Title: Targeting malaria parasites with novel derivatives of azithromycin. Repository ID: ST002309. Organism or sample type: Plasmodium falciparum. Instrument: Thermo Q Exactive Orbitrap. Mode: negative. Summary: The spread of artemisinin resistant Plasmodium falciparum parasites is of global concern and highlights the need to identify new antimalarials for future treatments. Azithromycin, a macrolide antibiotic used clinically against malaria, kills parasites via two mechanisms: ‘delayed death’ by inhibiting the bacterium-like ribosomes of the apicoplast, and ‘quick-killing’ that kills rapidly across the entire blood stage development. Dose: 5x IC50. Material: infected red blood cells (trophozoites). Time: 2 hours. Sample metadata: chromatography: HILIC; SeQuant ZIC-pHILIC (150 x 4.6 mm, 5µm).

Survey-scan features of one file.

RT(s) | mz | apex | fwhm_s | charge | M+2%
1360 | 265.058 | 8.3e4 | 13 | - | -
1360 | 391.003 | 3.8e4 | 19 | - | -
1361 | 293.035 | 4.4e4 | 18 | - | -
1362 | 384.986 | 7.5e4 | 18 | 1 | 60
1362 | 351.010 | 7.2e4 | 18 | 1 | -
1362 | 185.091 | 7.1e4 | 14 | - | -
1362 | 450.958 | 3.7e4 | 21 | - | -
1362 | 420.961 | 3.3e4 | 19 | - | -
1362 | 259.059 | 3.2e4 | 17 | - | -
1363 | 285.039 | 1.5e5 | 16 | 1 | -
1363 | 319.014 | 4.8e4 | 16 | - | -
1363 | 203.089 | 3.9e4 | 16 | - | -
1364 | 281.024 | 7.0e4 | 18 | - | -
1364 | 229.081 | 3.7e4 | 15 | - | -
1364 | 413.134 | 3.1e4 | 10 | - | -
1370 | 100.986 | 1.9e5 | 70 | - | -
1374 | 191.020 | 5.8e4 | 139 | - | -
1380 | 331.846 | 3.4e4 | 8 | - | -
1381 | 346.846 | 3.5e4 | 76 | - | -
1385 | 94.981 | 8.9e4 | 9 | - | -
1387 | 292.870 | 9.4e4 | 187 | - | -
1387 | 250.881 | 3.7e4 | 75 | - | -
1388 | 281.872 | 4.3e4 | 71 | - | -
1389 | 210.918 | 3.0e4 | 280 | - | -
1392 | 94.981 | 8.8e4 | 5 | - | -
1394 | 296.848 | 3.8e4 | 75 | - | -
1400 | 226.896 | 1.2e5 | 373 | - | -
1404 | 261.876 | 3.0e4 | 43 | - | -
1405 | 380.821 | 3.9e4 | 143 | - | -
1405 | 260.882 | 3.9e4 | 88 | - | -
1407 | 94.981 | 8.5e4 | 14 | - | -
1409 | 96.970 | 2.3e5 | 5 | - | -
1409 | 96.960 | 1.1e5 | 30 | - | -
1409 | 446.794 | 3.1e4 | 81 | - | -
1413 | 96.970 | 2.2e5 | 14 | - | -
1416 | 311.850 | 4.2e4 | 178 | - | -
1417 | 100.986 | 1.6e5 | 7 | - | -
1417 | 94.981 | 8.6e4 | 12 | - | -
1422 | 303.862 | 3.1e4 | 22 | - | -
1426 | 350.827 | 3.8e4 | 27 | - | -
1431 | 100.986 | 1.7e5 | 18 | - | -
1433 | 96.970 | 2.1e5 | 7 | - | -
1435 | 94.981 | 9.1e4 | 38 | - | -
1438 | 96.960 | 1.0e5 | 22 | - | -
1444 | 270.879 | 3.8e4 | 267 | - | -
1447 | 174.108 | 3.6e4 | 23 | - | -
1448 | 96.970 | 1.9e5 | 7 | - | -
1450 | 195.087 | 5.8e4 | 23 | - | -
1450 | 131.083 | 4.2e4 | 21 | - | -
1451 | 100.986 | 1.7e5 | 57 | - | -
1452 | 96.970 | 2.1e5 | 8 | - | -
1453 | 229.062 | 7.7e4 | 24 | 1 | -
1454 | 295.034 | 4.6e4 | 22 | - | -
1458 | 96.960 | 1.1e5 | 35 | - | -
1460 | 96.970 | 1.9e5 | 8 | - | -
1465 | 237.895 | 4.0e4 | 185 | - | -
1471 | 96.970 | 1.9e5 | 7 | - | -
1479 | 96.970 | 1.7e5 | 19 | - | -
1482 | 168.961 | 3.2e4 | 205 | - | -
1484 | 94.993 | 3.5e4 | 207 | - | -
1495 | 96.970 | 1.7e5 | 19 | - | -
1504 | 100.986 | 1.6e5 | 13 | - | -
1504 | 278.864 | 5.8e4 | 208 | - | -
1512 | 328.836 | 4.0e4 | 189 | - | -
1513 | 94.981 | 6.7e4 | 8 | - | -
1514 | 320.849 | 3.1e4 | 85 | - | -
1517 | 96.960 | 8.9e4 | 56 | - | -
1518 | 100.986 | 1.6e5 | 25 | - | -
1532 | 96.970 | 1.6e5 | 6 | - | -
1545 | 96.970 | 1.5e5 | 4 | - | -
1547 | 267.872 | 4.1e4 | 194 | - | -
1560 | 229.888 | 8.9e4 | 156 | - | -
1560 | 222.930 | 4.9e4 | 193 | - | -
1566 | 164.940 | 2.0e5 | 273 | - | -
1571 | 96.960 | 7.4e4 | 28 | - | -
1571 | 314.881 | 3.2e4 | 178 | - | -
1577 | 96.970 | 1.2e5 | 6 | - | -
1578 | 291.869 | 3.8e4 | 77 | - | -
1584 | 96.970 | 1.1e5 | 7 | - | -
1584 | 241.895 | 4.0e4 | 109 | - | -
1586 | 382.817 | 5.2e4 | 270 | - | -
1592 | 96.970 | 1.1e5 | 10 | - | -
1593 | 94.981 | 6.9e4 | 43 | - | -
1593 | 208.929 | 3.6e4 | 241 | - | -
1595 | 238.908 | 1.1e5 | 198 | - | -
1595 | 148.962 | 9.2e4 | 282 | - | -
1596 | 96.960 | 6.4e4 | 28 | - | -
1596 | 299.858 | 5.5e4 | 154 | - | -
1597 | 290.868 | 4.6e4 | 137 | - | -
1598 | 134.961 | 9.1e4 | 384 | - | -
1599 | 208.916 | 5.3e4 | 182 | - | -
1600 | 96.970 | 9.6e4 | 8 | - | -
1605 | 100.986 | 1.7e5 | 73 | - | -
1605 | 282.870 | 1.0e5 | 165 | - | -
1605 | 332.843 | 5.3e4 | 170 | - | -
1606 | 96.970 | 9.4e4 | 15 | - | -
1612 | 211.918 | 3.4e4 | 71 | - | -
1617 | 100.986 | 1.7e5 | 7 | - | -
1618 | 344.852 | 3.9e4 | 60 | - | -
1619 | 249.884 | 1.1e5 | 183 | - | -
1623 | 100.986 | 1.7e5 | 5 | - | -
1625 | 199.910 | 3.9e4 | 128 | - | -
1626 | 232.896 | 1.8e5 | 197 | - | -
1627 | 100.986 | 2.0e5 | 5 | - | -
1629 | 202.919 | 7.0e4 | 58 | - | -
1629 | 324.854 | 3.3e4 | 59 | - | -
1630 | 244.904 | 5.7e4 | 39 | - | -
1630 | 352.840 | 4.5e4 | 59 | - | -
1631 | 302.866 | 8.7e4 | 74 | - | -
1631 | 94.981 | 7.8e4 | 5 | - | -
1631 | 188.955 | 5.5e4 | 278 | - | -
1632 | 96.970 | 9.2e4 | 13 | - | -
1632 | 294.878 | 3.7e4 | 44 | - | -
1632 | 385.826 | 3.1e4 | 39 | - | -
1634 | 252.893 | 1.5e5 | 66 | - | -
1634 | 255.901 | 5.4e4 | 23 | - | -
1635 | 362.855 | 5.1e4 | 43 | - | -
1635 | 305.875 | 4.9e4 | 23 | - | -
1635 | 280.906 | 4.3e4 | 73 | - | -
1635 | 174.954 | 3.3e4 | 106 | - | -
1636 | 322.862 | 1.3e5 | 196 | - | -
1636 | 388.834 | 7.3e4 | 32 | - | -
1636 | 296.884 | 7.1e4 | 186 | 1 | -
1636 | 335.852 | 6.0e4 | 41 | - | -
1636 | 355.849 | 4.1e4 | 27 | - | -
1636 | 340.873 | 3.5e4 | 86 | - | -
1636 | 180.959 | 3.5e4 | 44 | 1 | -
1637 | 262.908 | 1.2e5 | 32 | - | -
1637 | 235.905 | 1.1e5 | 34 | - | -
1637 | 285.879 | 9.6e4 | 25 | - | -
1637 | 288.887 | 5.9e4 | 23 | - | -
1637 | 346.846 | 3.9e4 | 21 | - | -
1638 | 394.851 | 3.7e4 | 20 | - | -
1640 | 306.898 | 6.5e4 | 52 | - | -
1641 | 96.970 | 1.3e5 | 9 | - | -
1641 | 136.052 | 3.1e4 | 12 | - | -
1643 | 109.041 | 3.9e4 | 13 | - | -
1644 | 328.880 | 8.7e4 | 26 | - | -
1644 | 305.994 | 3.5e4 | 45 | - | -
1645 | 184.968 | 1.4e5 | 30 | - | -
1645 | 206.950 | 1.2e5 | 22 | - | -
1645 | 140.978 | 9.4e4 | 26 | - | -
1645 | 204.914 | 3.8e4 | 15 | - | -
1647 | 489.275 | 5.5e4 | 9 | 1 | -
1647 | 511.258 | 5.1e4 | 10 | - | -
1648 | 294.180 | 1.9e5 | 24 | 1 | -
1648 | 228.932 | 1.0e5 | 19 | - | -
1648 | 224.916 | 6.9e4 | 13 | - | -
1648 | 225.179 | 4.6e4 | 4 | - | -
1649 | 188.940 | 1.5e5 | 18 | - | -
1649 | 122.968 | 1.4e5 | 24 | - | -
1650 | 236.106 | 7.6e4 | 23 | - | -
1650 | 216.981 | 6.6e4 | 7 | - | -
1650 | 342.135 | 3.6e4 | 11 | - | -
1650 | 264.909 | 3.1e4 | 11 | - | -
1651 | 144.976 | 1.9e5 | 67 | - | -
1651 | 158.944 | 9.0e4 | 16 | - | -
1651 | 305.088 | 8.5e4 | 15 | - | -
1651 | 162.960 | 6.6e4 | 12 | - | -
1651 | 185.155 | 5.3e4 | 23 | - | -
1651 | 137.036 | 5.0e4 | 15 | - | -
1651 | 142.917 | 4.0e4 | 5 | - | -
1651 | 328.155 | 3.8e4 | 7 | - | -
1651 | 180.952 | 3.4e4 | 14 | - | -
1651 | 98.967 | 3.3e4 | 6 | - | -
1651 | 129.056 | 3.2e4 | 39 | - | -
1652 | 116.929 | 1.6e5 | 71 | - | -
1652 | 171.139 | 9.3e4 | 27 | - | -
1652 | 307.085 | 7.7e4 | 16 | - | -
1652 | 170.997 | 6.6e4 | 10 | - | -
1652 | 166.958 | 5.2e4 | 15 | - | -
1652 | 548.313 | 5.1e4 | 12 | - | -
1652 | 140.919 | 4.3e4 | 7 | - | -
1652 | 190.099 | 4.3e4 | 5 | - | -
1652 | 312.011 | 3.5e4 | 17 | - | -
1652 | 136.962 | 3.4e4 | 18 | - | -
1653 | 207.139 | 1.4e5 | 20 | 1 | -
1653 | 199.007 | 3.1e4 | 10 | - | -
1654 | 172.958 | 7.7e4 | 9 | - | -
1654 | 174.947 | 6.4e4 | 8 | - | -
1654 | 623.335 | 3.7e4 | 14 | - | -
1655 | 290.030 | 5.1e4 | 16 | - | -
1655 | 176.936 | 4.4e4 | 9 | - | -
1655 | 460.271 | 3.8e4 | 7 | - | -
1655 | 239.129 | 3.3e4 | 15 | - | -
1656 | 206.047 | 1.1e5 | 20 | - | -
1656 | 95.980 | 5.1e4 | 7 | - | -
1656 | 101.061 | 4.5e4 | 7 | - | -
1656 | 746.399 | 3.9e4 | 9 | - | -
1657 | 225.204 | 8.4e4 | 9 | - | -
1657 | 454.295 | 4.5e4 | 11 | - | -
1658 | 742.556 | 1.8e5 | 5 | - | -
1658 | 571.289 | 1.1e5 | 13 | - | -
1658 | 308.058 | 9.0e4 | 9 | - | -
1658 | 745.511 | 8.7e4 | 14 | - | -
1658 | 451.432 | 7.8e4 | 7 | - | -
1658 | 662.417 | 7.5e4 | 22 | - | -
1658 | 103.015 | 6.0e4 | 8 | - | -
1658 | 491.309 | 4.8e4 | 10 | - | -
1659 | 262.141 | 1.0e5 | 25 | - | -
